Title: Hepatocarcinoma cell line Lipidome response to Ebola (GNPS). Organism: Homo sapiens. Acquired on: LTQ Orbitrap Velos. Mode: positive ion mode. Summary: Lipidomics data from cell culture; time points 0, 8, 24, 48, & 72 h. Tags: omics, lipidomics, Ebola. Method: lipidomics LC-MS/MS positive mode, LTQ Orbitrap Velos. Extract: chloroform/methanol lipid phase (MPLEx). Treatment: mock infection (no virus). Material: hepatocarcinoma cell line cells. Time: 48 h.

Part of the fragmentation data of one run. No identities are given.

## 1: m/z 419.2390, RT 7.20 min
(109.1447,39); (123.1360,72); (305.2254,38); (319.3398,48); (331.3342,226); (357.3790,48); (359.3468,136); (361.2787,152); (363.2178,613); (373.2677,101); (375.4122,64); (377.3502,60); (383.3553,108); (384.2943,50); (391.4230,38); (400.3659,104); (401.3702,1000); (402.3344,154)

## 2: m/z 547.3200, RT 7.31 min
(184.0759,146); (341.2437,41); (417.2276,140); (435.2778,59); (459.4285,96); (473.3745,38); (485.4655,57); (486.6610,42); (487.3140,101); (489.2552,68); (501.4363,37); (503.5313,40); (511.4202,66); (512.3460,38); (528.4574,266); (529.4318,1000); (530.3859,365)

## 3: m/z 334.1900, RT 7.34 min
(119.0857,1000); (120.0890,673); (121.0921,31); (212.2375,201); (213.2412,299); (215.2565,50)

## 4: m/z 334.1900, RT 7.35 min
(91.0968,109); (99.1158,52); (113.1146,67); (119.0781,986); (120.0729,1000); (157.0614,36); (163.2085,39); (169.1336,152); (170.9648,34); (212.2012,741); (249.2367,51); (264.2996,39); (274.2593,46); (280.3484,52); (298.3288,41); (299.1641,44); (316.3528,553); (317.2658,257)

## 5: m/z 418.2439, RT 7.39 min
(163.1055,31); (275.2050,43); (331.3143,147); (345.3688,33); (357.3582,35); (359.1904,92); (361.4002,111); (363.2200,583); (373.3687,87); (375.3560,39); (377.4181,53); (383.3182,116); (384.2768,37); (400.3493,82); (401.4004,1000); (402.3079,167)

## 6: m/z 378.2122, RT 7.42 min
(95.1297,135); (97.0831,392); (99.0910,445); (101.1053,191); (111.1391,217); (113.1212,293); (115.1330,271); (123.1249,320); (139.1117,159); (141.1217,239); (155.1711,149); (157.0297,294); (231.0710,116); (248.1518,410); (318.3199,188); (359.3339,271); (360.3514,1000); (361.2472,281)

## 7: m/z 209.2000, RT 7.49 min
(113.1302,37); (135.1510,42); (148.9940,1000); (151.1183,52); (167.0383,496); (181.1618,32); (191.1099,923)

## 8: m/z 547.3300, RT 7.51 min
(184.0766,962); (185.0190,111); (417.3329,52); (459.4424,61); (485.5891,35); (487.3000,92); (489.4284,42); (512.4435,32); (528.4378,710); (529.4230,1000); (530.4476,207)

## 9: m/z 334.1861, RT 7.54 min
(111.1262,101); (119.1080,248); (125.0779,109); (131.0872,136); (149.1563,203); (155.0912,195); (167.1396,149); (169.1196,300); (171.1394,267); (204.1285,108); (243.1279,87); (257.2142,134); (274.2076,171); (299.2385,215); (306.3559,105); (315.2885,82); (316.3672,1000); (317.2266,845)

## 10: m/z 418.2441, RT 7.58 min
(151.1417,52); (157.1378,53); (163.0875,73); (179.1500,45); (201.1686,43); (207.1426,48); (293.2499,45); (319.3087,53); (331.3063,173); (359.2585,137); (361.2615,133); (363.2066,554); (373.3906,78); (377.2778,45); (383.4270,105); (387.3076,779); (401.3224,1000); (402.3000,187)

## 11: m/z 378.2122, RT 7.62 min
(95.0817,84); (97.1101,295); (99.0970,302); (101.1157,125); (111.1163,153); (113.0472,187); (115.0598,206); (123.0533,121); (137.1719,152); (141.1175,113); (156.9378,180); (248.1574,175); (321.0671,418); (322.0162,1000); (332.3614,82); (359.3082,279); (360.2754,593); (361.2567,425)

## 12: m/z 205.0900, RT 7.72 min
(83.1068,42); (105.0052,47); (121.1047,122); (123.0974,33); (145.1086,125); (146.9897,65); (149.0322,1000); (159.1480,129); (161.1418,66); (163.1657,198); (177.0755,226); (187.2013,375)

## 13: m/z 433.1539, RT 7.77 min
(215.2173,114); (223.0397,45); (245.0833,93); (271.2892,129); (279.2032,280); (320.9923,253); (335.1368,880); (377.0922,1000); (415.3228,162); (416.2888,57)

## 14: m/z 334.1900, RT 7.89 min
(97.0453,348); (99.0658,155); (101.1071,256); (109.0700,239); (113.1189,111); (115.0857,105); (123.1440,98); (137.1429,177); (157.0400,224); (169.2063,260); (204.2046,112); (240.2697,221); (274.2351,224); (276.1922,130); (299.2924,132); (306.1733,116); (316.2751,732); (317.2253,1000)

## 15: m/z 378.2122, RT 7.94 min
(97.0706,386); (99.1128,391); (113.0476,275); (115.1228,453); (123.1338,197); (137.0754,121); (141.0975,244); (155.1344,126); (157.1325,247); (195.1472,222); (231.1554,175); (248.2533,339); (304.2982,95); (317.6612,95); (320.2898,128); (359.3758,355); (360.2708,1000); (361.1729,566)

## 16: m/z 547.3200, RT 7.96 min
(403.2831,42); (417.2852,188); (445.3723,51); (447.3628,86); (459.4386,131); (471.3969,50); (473.4779,48); (485.5397,75); (487.3733,176); (489.4118,136); (501.4621,67); (511.4427,114); (512.4623,78); (517.5259,49); (528.6029,176); (529.4885,1000); (530.4409,424); (538.5897,56)

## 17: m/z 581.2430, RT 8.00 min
(147.1176,62); (239.0480,71); (295.1107,35); (337.0251,357); (338.0283,29); (393.0880,513); (394.0913,60); (469.1199,233); (470.1229,40); (525.1825,964); (526.1858,190); (581.2451,1000)

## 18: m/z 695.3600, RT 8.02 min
(351.3036,142); (449.1945,136); (465.4135,130); (523.3383,118); (565.4522,349); (607.5092,136); (635.3850,382); (637.5117,628); (638.4601,143); (639.3695,157); (656.9976,883); (658.7098,287); (659.5210,290); (660.4958,158); (677.5025,521); (678.4864,207); (686.6191,1000); (687.4517,279)

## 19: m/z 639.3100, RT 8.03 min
(337.0247,41); (338.0277,36); (393.0872,67); (394.0908,93); (395.0927,72); (525.1798,44); (526.1848,215); (527.1877,301); (581.2437,37); (582.2471,400); (583.2502,1000); (639.3129,165)

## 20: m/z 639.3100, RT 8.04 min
(526.2562,36); (527.2941,34); (581.4250,104); (582.3802,819); (583.2887,1000)

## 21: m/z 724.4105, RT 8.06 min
(450.4290,139); (467.3594,139); (552.3147,186); (553.4906,146); (593.4758,161); (594.4127,353); (635.6221,148); (636.6149,209); (637.4460,398); (638.4447,828); (662.5432,149); (663.6287,172); (664.6152,253); (666.4645,290); (690.0616,155); (705.3955,258); (706.6607,999); (707.5992,1000)

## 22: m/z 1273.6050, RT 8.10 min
(102.0825,44); (112.9902,52); (155.0494,48); (245.1299,43); (337.0291,54); (363.0841,43); (393.0862,107); (525.1780,370); (581.2437,1000); (637.3079,280); (691.0774,57); (752.0477,39); (773.2446,45); (828.3371,52); (1075.7478,46)

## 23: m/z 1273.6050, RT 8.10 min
(525.2286,136); (581.3112,425); (637.3881,1000)

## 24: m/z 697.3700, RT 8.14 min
(365.4067,44); (366.9462,48); (393.3796,43); (395.2122,53); (409.2877,58); (421.4891,47); (453.3301,60); (551.3856,46); (567.4210,138); (609.5488,70); (637.3658,1000); (638.5131,83); (639.5450,66); (659.3555,179); (660.5757,49); (678.6603,71); (679.5836,222); (680.4886,93)

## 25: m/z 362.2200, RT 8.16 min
(97.0615,184); (99.1311,236); (109.1499,51); (113.1067,217); (115.1518,94); (123.1477,140); (137.0930,63); (141.1805,45); (157.1956,102); (215.1664,80); (232.1847,65); (285.2241,51); (302.0537,112); (320.3099,48); (327.2795,140); (344.0937,441); (345.1449,1000); (347.2488,51)

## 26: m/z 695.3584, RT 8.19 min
(331.2853,221); (351.2860,234); (433.2939,229); (439.1057,217); (477.3726,289); (507.3814,390); (521.3984,249); (565.4893,433); (579.4553,251); (607.4559,219); (621.2941,233); (635.6693,484); (636.4460,308); (637.5371,299); (641.6315,239); (676.9276,254); (677.6462,1000); (678.7466,458)

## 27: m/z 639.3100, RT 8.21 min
(338.0273,31); (339.0293,34); (393.0880,51); (394.0902,80); (395.0914,77); (526.1860,168); (527.1873,316); (582.2468,237); (583.2498,1000); (639.3127,139)

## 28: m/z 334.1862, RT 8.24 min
(101.1395,248); (109.0311,140); (111.1474,104); (113.1324,210); (115.1299,211); (149.1054,150); (157.1362,125); (167.1408,160); (169.2062,295); (171.0592,257); (243.2177,100); (271.2776,123); (274.1088,103); (276.1657,124); (298.7404,311); (306.2868,121); (316.2584,789); (317.1786,1000)

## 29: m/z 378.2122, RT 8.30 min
(97.0470,565); (99.0189,594); (101.1196,314); (109.1110,211); (113.1372,345); (115.0533,485); (125.1678,202); (137.0485,173); (141.1248,312); (142.1547,163); (157.1797,304); (191.2146,135); (248.1712,439); (320.2567,211); (343.2299,188); (359.2448,286); (360.3589,1000); (361.1798,538)

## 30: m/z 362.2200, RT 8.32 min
(119.0858,1000); (120.0891,590); (240.2691,236); (241.2726,455); (242.2755,34)
